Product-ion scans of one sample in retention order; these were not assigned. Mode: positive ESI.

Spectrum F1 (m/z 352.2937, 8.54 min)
peakList = {
    109.0998: 5,
    124.9991: 9,
    184.0753: 100,
    185.0777: 10,
    186.0773: 4,
    208.2075: 4,
    252.1884: 4,
    264.2713: 56,
    265.2738: 13,
    266.2801: 7
}

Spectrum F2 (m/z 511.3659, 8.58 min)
peakList = {
    182.0264: 26,
    185.0760: 20,
    202.9684: 21,
    235.1113: 23,
    264.2637: 20,
    352.8845: 20,
    358.8954: 20,
    407.1376: 21,
    441.2464: 20,
    511.3643: 100
}

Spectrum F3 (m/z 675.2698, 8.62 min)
peakList = {
    123.0422: 7,
    137.0588: 9,
    184.0783: 8,
    220.1096: 8,
    296.2933: 8,
    390.8632: 10,
    407.1430: 19,
    473.1792: 7,
    597.2225: 8,
    675.2726: 100
}

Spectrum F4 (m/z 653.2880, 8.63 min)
peakList = {
    147.1231: 40,
    185.0787: 44,
    309.9794: 43,
    329.1072: 92,
    409.0641: 69,
    541.1594: 64,
    542.1642: 57,
    583.2396: 40,
    597.2244: 77,
    653.2906: 100
}

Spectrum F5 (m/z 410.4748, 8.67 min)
peakList = {
    162.9517: 8,
    186.2230: 8,
    258.0479: 6,
    260.1291: 6,
    264.2698: 14,
    333.2499: 6,
    339.2220: 7,
    362.2718: 6,
    362.7577: 10,
    410.4756: 100
}

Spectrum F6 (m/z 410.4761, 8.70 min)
peakList = {
    118.9247: 7,
    133.9798: 6,
    162.9485: 11,
    180.9574: 8,
    184.0757: 7,
    242.2898: 19,
    244.1376: 6,
    339.2196: 6,
    371.2561: 7,
    410.4756: 100
}

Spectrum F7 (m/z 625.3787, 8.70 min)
peakList = {
    264.2694: 100,
    265.2725: 22,
    502.5033: 24,
    503.5185: 18,
    520.5125: 23,
    544.3540: 17,
    616.3715: 46,
    616.8757: 41,
    617.8837: 23,
    623.0393: 18
}

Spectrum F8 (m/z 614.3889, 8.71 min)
peakList = {
    138.0554: 92,
    168.0668: 100,
    186.0770: 33,
    204.0876: 57,
    264.2695: 36,
    366.1432: 62,
    367.1483: 17,
    502.5014: 18,
    520.5118: 62,
    521.5153: 20
}

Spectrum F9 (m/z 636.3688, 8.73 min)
peakList = {
    226.9506: 53,
    266.9656: 21,
    310.9017: 22,
    344.0906: 24,
    366.1448: 34,
    430.9129: 26,
    633.3625: 33,
    633.8585: 69,
    634.3652: 27,
    636.3696: 100
}

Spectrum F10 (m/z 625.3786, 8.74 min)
peakList = {
    144.0852: 39,
    204.0842: 29,
    264.2695: 100,
    265.2762: 84,
    266.2799: 31,
    282.2871: 29,
    300.1736: 34,
    515.3356: 29,
    616.3669: 54,
    617.3743: 34
}

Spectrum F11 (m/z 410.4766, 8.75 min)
peakList = {
    163.0198: 24,
    208.0582: 25,
    210.0898: 22,
    258.0510: 23,
    264.2714: 48,
    321.2212: 23,
    339.2258: 31,
    371.2667: 39,
    392.1942: 26,
    410.4765: 100
}

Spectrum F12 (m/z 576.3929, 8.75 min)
peakList = {
    170.1232: 41,
    241.1398: 41,
    260.8936: 35,
    270.9868: 39,
    326.8899: 39,
    339.2311: 36,
    371.7675: 43,
    464.2688: 34,
    533.3818: 39,
    576.3970: 100
}

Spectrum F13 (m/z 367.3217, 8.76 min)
peakList = {
    223.0989: 80,
    279.0962: 83,
    283.8810: 56,
    286.1859: 59,
    292.2341: 56,
    300.9084: 89,
    321.1223: 92,
    324.3293: 62,
    328.0387: 68,
    340.1922: 100
}

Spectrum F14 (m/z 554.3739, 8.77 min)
peakList = {
    166.0927: 23,
    184.0740: 27,
    307.1536: 23,
    338.8977: 29,
    390.2221: 24,
    408.2145: 24,
    415.8497: 24,
    435.7994: 24,
    507.2265: 23,
    554.3777: 100
}

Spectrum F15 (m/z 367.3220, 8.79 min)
peakList = {
    107.9645: 58,
    194.9402: 46,
    209.0785: 100,
    210.1417: 20,
    249.1258: 59,
    277.7114: 10,
    300.8946: 42
}

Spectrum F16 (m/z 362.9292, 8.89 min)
peakList = {
    90.9733: 44,
    158.9672: 100,
    184.0674: 48,
    226.9545: 61,
    264.2702: 46,
    323.2330: 80,
    329.1788: 38,
    343.3084: 54,
    347.1282: 40,
    361.2367: 40
}

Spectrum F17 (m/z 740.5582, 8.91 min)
peakList = {
    184.0743: 100,
    529.6699: 12,
    538.5422: 11,
    572.5183: 11,
    601.5226: 20,
    602.5328: 21,
    681.4882: 28,
    682.5046: 19,
    683.5065: 25,
    740.5651: 24
}

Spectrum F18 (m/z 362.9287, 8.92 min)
peakList = {
    90.9752: 50,
    204.9152: 68,
    226.9543: 100,
    235.1388: 69,
    247.1038: 51,
    300.8892: 48,
    320.9440: 47,
    360.2653: 55,
    360.3710: 68,
    361.2350: 50
}

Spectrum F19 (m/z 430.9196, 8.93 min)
peakList = {
    136.0680: 22,
    158.9646: 100,
    226.9538: 61,
    227.9556: 21,
    334.8868: 22,
    339.2128: 20,
    339.2512: 21,
    391.2056: 31,
    429.2686: 25,
    429.3271: 20
}

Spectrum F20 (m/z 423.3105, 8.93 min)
peakList = {
    111.1180: 52,
    118.9247: 71,
    163.0214: 67,
    222.9070: 100,
    241.9150: 50,
    257.3057: 57,
    323.2402: 51,
    337.1669: 60,
    354.2841: 68,
    390.2418: 55
}

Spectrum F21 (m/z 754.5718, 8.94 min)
peakList = {
    184.0761: 100,
    315.2824: 22,
    337.2800: 27,
    361.2664: 32,
    363.2944: 75,
    364.2979: 22,
    365.3130: 20,
    599.5096: 23,
    613.5639: 22,
    726.5515: 28
}

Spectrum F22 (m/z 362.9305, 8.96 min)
peakList = {
    127.1467: 28,
    158.9665: 100,
    159.9701: 34,
    177.0955: 27,
    226.9523: 83,
    230.0578: 42,
    238.2281: 41,
    272.9791: 32,
    294.1492: 41,
    300.8802: 37
}

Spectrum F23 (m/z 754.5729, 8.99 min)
peakList = {
    164.0114: 19,
    184.0749: 100,
    337.2704: 27,
    362.2816: 36,
    363.2901: 38,
    418.3209: 19,
    613.5671: 23,
    695.4611: 22,
    695.5023: 15,
    697.4977: 20
}

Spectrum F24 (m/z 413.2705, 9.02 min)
peakList = {
    109.1049: 32,
    137.0541: 33,
    140.9619: 38,
    150.1342: 36,
    189.0136: 100,
    192.1907: 39,
    237.1113: 35,
    240.0302: 33,
    248.1436: 38,
    339.2263: 62
}

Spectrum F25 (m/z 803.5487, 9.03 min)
peakList = {
    150.1243: 9,
    158.9713: 8,
    184.0740: 49,
    185.0872: 8,
    413.2706: 100,
    414.2704: 19,
    415.2209: 8,
    437.3296: 11,
    466.8539: 8,
    726.5676: 9
}

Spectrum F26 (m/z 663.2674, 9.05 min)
peakList = {
    335.1813: 8,
    475.4200: 9,
    509.1893: 13,
    565.2530: 23,
    567.2542: 9,
    621.3162: 100,
    622.3167: 23,
    623.3194: 11,
    644.2938: 10,
    661.2810: 14
}

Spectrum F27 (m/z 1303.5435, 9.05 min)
peakList = {
    643.2989: 72,
    644.2976: 25,
    657.2415: 26,
    666.8069: 25,
    684.2175: 27,
    812.6127: 33,
    879.9500: 26,
    924.7299: 27,
    1048.9314: 27,
    1303.5571: 100
}

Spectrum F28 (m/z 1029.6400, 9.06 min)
peakList = {
    407.1135: 7,
    409.3342: 8,
    411.3408: 6,
    413.2706: 16,
    643.2951: 100,
    643.5328: 7,
    644.2991: 32,
    645.2983: 16,
    685.3581: 6,
    824.5645: 8
}

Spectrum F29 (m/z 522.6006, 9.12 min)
peakList = {
    95.0848: 4,
    111.0782: 4,
    184.0728: 4,
    270.3102: 4,
    286.2836: 3,
    319.9038: 3,
    322.8651: 3,
    390.8593: 4,
    442.8155: 3,
    522.6014: 100
}

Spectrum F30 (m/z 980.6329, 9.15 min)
peakList = {
    217.1346: 14,
    226.9488: 17,
    643.2947: 100,
    644.3040: 42,
    645.2454: 19,
    709.5237: 14,
    734.7769: 13,
    775.8499: 13,
    833.6761: 13,
    862.8132: 14
}

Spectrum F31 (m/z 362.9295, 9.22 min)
peakList = {
    90.9771: 25,
    141.0909: 34,
    158.9654: 100,
    159.1152: 33,
    187.1367: 43,
    226.9593: 53,
    282.8792: 39,
    300.8877: 24,
    305.1663: 37,
    361.2784: 44
}

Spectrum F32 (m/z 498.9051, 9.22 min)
peakList = {
    148.0055: 23,
    158.9641: 100,
    226.9559: 41,
    227.9616: 23,
    240.9235: 20,
    289.1598: 19,
    343.8876: 23,
    364.8543: 20,
    391.2450: 18,
    496.3178: 22
}

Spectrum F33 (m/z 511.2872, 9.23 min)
peakList = {
    121.0612: 16,
    142.9391: 88,
    144.9370: 13,
    237.1052: 14,
    240.9266: 17,
    277.1379: 17,
    378.3389: 18,
    443.3601: 18,
    508.5541: 19,
    509.3179: 100
}

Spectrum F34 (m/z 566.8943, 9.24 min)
peakList = {
    104.1097: 24,
    140.1422: 16,
    142.1211: 17,
    158.9677: 36,
    222.1249: 20,
    226.9539: 100,
    229.0025: 16,
    236.1622: 16,
    249.1761: 17,
    325.2368: 17
}

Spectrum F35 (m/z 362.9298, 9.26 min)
peakList = {
    158.9658: 82,
    184.0755: 90,
    226.9435: 76,
    226.9741: 66,
    227.9526: 81,
    230.0608: 89,
    283.8743: 65,
    300.8951: 82,
    301.1674: 77,
    305.1628: 100
}

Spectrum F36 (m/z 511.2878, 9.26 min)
peakList = {
    106.9495: 23,
    142.9388: 100,
    143.9419: 29,
    180.1063: 21,
    240.9235: 18,
    256.1354: 18,
    325.1901: 19,
    439.2212: 20,
    440.8452: 19,
    467.1894: 20
}

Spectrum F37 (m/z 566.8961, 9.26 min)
peakList = {
    104.1124: 17,
    129.0501: 20,
    158.9657: 36,
    226.9527: 100,
    294.9400: 15,
    305.2532: 13,
    398.8635: 18,
    475.8410: 16,
    556.8271: 13,
    565.2888: 13
}

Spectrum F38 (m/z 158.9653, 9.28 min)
peakList = {
    118.0690: 50,
    131.0633: 38,
    134.0973: 41,
    143.0789: 44,
    144.0900: 50,
    145.0771: 34,
    146.0859: 100
}

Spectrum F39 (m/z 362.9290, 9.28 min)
peakList = {
    158.9633: 100,
    159.9648: 53,
    188.9296: 34,
    226.9561: 45,
    230.0578: 38,
    230.2027: 42,
    232.0635: 56,
    268.3004: 58,
    269.3055: 44,
    279.1460: 36
}

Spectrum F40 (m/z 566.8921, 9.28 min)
peakList = {
    139.0722: 15,
    140.9774: 21,
    151.1087: 26,
    158.9627: 30,
    226.9534: 100,
    227.9526: 16,
    227.9736: 24,
    255.2348: 17,
    295.2322: 14,
    413.3372: 23
}

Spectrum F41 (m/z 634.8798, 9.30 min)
peakList = {
    108.0824: 17,
    158.9659: 34,
    184.0836: 16,
    200.9610: 16,
    226.9538: 100,
    227.9559: 15,
    263.1068: 15,
    362.9333: 18,
    433.3091: 14,
    452.8940: 16
}

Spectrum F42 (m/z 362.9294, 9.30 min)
peakList = {
    90.9828: 66,
    140.9585: 90,
    158.9687: 63,
    174.0944: 90,
    184.0809: 80,
    226.9503: 100,
    228.9603: 81,
    268.3037: 54,
    300.8843: 74,
    345.2360: 84
}

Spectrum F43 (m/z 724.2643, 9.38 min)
peakList = {
    146.9831: 30,
    184.0749: 83,
    185.0758: 58,
    226.9548: 46,
    361.2797: 51,
    542.5048: 29,
    683.2349: 100,
    684.2454: 71,
    685.2431: 82,
    721.6099: 32
}

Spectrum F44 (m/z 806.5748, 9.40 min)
peakList = {
    164.9916: 49,
    184.0733: 85,
    361.2799: 63,
    604.5353: 52,
    625.5248: 45,
    627.5292: 53,
    747.4922: 55,
    748.5157: 48,
    751.5363: 100,
    806.5729: 72
}

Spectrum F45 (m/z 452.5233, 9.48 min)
peakList = {
    113.0988: 12,
    135.0068: 11,
    199.0014: 10,
    228.2720: 17,
    231.0671: 11,
    238.1053: 12,
    395.1716: 13,
    413.2806: 11,
    450.2804: 11,
    452.5230: 100
}

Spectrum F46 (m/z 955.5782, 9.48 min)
peakList = {
    172.0887: 36,
    200.9546: 36,
    264.1764: 38,
    310.3054: 38,
    698.5453: 40,
    808.5613: 34,
    884.6035: 65,
    906.5867: 37,
    948.8021: 45,
    955.5732: 100
}

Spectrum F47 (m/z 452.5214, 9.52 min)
peakList = {
    183.0590: 5,
    214.2555: 7,
    228.2639: 7,
    242.2827: 12,
    319.1460: 4,
    322.8722: 4,
    330.2376: 4,
    339.2421: 6,
    371.1691: 4,
    452.5217: 100
}

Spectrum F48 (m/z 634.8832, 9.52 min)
peakList = {
    123.0444: 19,
    158.9645: 22,
    159.9662: 15,
    175.9559: 12,
    191.0721: 13,
    221.1206: 13,
    226.9541: 100,
    434.8775: 12,
    460.8232: 15,
    516.4747: 12
}

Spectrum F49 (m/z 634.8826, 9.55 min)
peakList = {
    134.9999: 13,
    158.9636: 10,
    226.9538: 100,
    243.0876: 15,
    294.9348: 21,
    298.3179: 11,
    310.3124: 11,
    342.3761: 11,
    362.9257: 11,
    461.3616: 12
}

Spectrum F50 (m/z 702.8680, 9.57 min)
peakList = {
    158.9635: 22,
    184.0733: 100,
    226.9553: 60,
    227.9535: 15,
    261.1830: 13,
    339.2907: 75,
    340.3023: 13,
    362.9305: 28,
    364.2648: 14,
    494.3688: 13
}

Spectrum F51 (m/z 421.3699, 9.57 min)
peakList = {
    137.0961: 25,
    142.0594: 36,
    175.1411: 43,
    222.9081: 38,
    240.9193: 41,
    273.1698: 29,
    305.1698: 40,
    316.8711: 38,
    401.2200: 33,
    419.2983: 100
}

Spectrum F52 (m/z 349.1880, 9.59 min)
peakList = {
    153.0673: 21,
    164.9379: 41,
    223.1078: 30,
    261.1251: 24,
    264.2831: 44,
    300.8843: 32,
    347.1876: 43,
    347.2135: 27,
    349.1841: 100
}

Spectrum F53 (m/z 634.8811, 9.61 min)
peakList = {
    135.0022: 10,
    158.9650: 14,
    226.9535: 100,
    227.9586: 14,
    294.9475: 14,
    362.9306: 16,
    377.8784: 11,
    449.1324: 14,
    498.2928: 9,
    632.4335: 10
}

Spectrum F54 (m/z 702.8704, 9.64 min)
peakList = {
    158.9632: 28,
    184.0730: 69,
    185.0802: 37,
    226.9535: 100,
    265.2579: 24,
    337.2776: 30,
    339.2921: 90,
    340.2944: 40,
    362.9292: 46,
    563.5395: 21
}

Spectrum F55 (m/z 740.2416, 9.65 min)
peakList = {
    184.0758: 100,
    226.9495: 16,
    262.9324: 16,
    518.7885: 15,
    681.4808: 16,
    699.2142: 73,
    700.2124: 42,
    701.2120: 89,
    702.2241: 43,
    738.5493: 37
}

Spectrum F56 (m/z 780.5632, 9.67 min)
peakList = {
    184.0753: 100,
    337.2802: 16,
    361.2729: 26,
    387.2896: 23,
    392.3094: 17,
    418.3331: 13,
    597.4846: 16,
    600.5023: 18,
    721.4780: 21,
    725.5035: 17
}

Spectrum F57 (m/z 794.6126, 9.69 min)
peakList = {
    146.9783: 23,
    184.0745: 100,
    606.5653: 16,
    725.5558: 13,
    733.5106: 18,
    734.5333: 22,
    735.5284: 14,
    736.5477: 21,
    792.5841: 32,
    794.6133: 31
}

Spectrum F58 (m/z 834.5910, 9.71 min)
peakList = {
    146.9822: 47,
    158.9660: 46,
    184.0726: 64,
    362.9291: 67,
    430.9176: 38,
    474.3819: 42,
    651.5437: 41,
    766.5735: 78,
    831.5820: 39,
    834.6031: 100
}

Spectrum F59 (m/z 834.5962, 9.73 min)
peakList = {
    184.0722: 57,
    208.0026: 57,
    226.9527: 53,
    361.2766: 35,
    430.9190: 38,
    747.4950: 44,
    766.5785: 100,
    770.5050: 42,
    776.5285: 52,
    834.5977: 68
}

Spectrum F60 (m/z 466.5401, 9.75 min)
peakList = {
    140.1422: 4,
    158.9614: 3,
    197.9780: 4,
    245.2240: 5,
    334.9305: 3,
    376.1626: 3,
    411.0987: 3,
    446.2479: 3,
    464.4403: 4,
    466.5390: 100
}

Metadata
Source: Homo sapiens
Mass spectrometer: maXis
Study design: Longitudinal sputum samples from a single cystic fibrosis patient over about four years, covering four pulmonary exacerbation events. The study asks whether lipids and other metabolites track exacerbation, treatment and stable states in this individual.
Preparation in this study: Sputum extracted sequentially with ethyl acetate then methanol, dried, redissolved in methanol. Bruker maXis qTOF, water/acetonitrile gradient with 0.1% formic acid, positive mode data-dependent MS/MS.
Sample: extract: ethyl acetate then methanol; method: maXis qTOF, positive mode; clinical group: cystic fibrosis; material: sputum
Project: 4y longitudinal
Tags: cystic fibrosis, sputum
Repository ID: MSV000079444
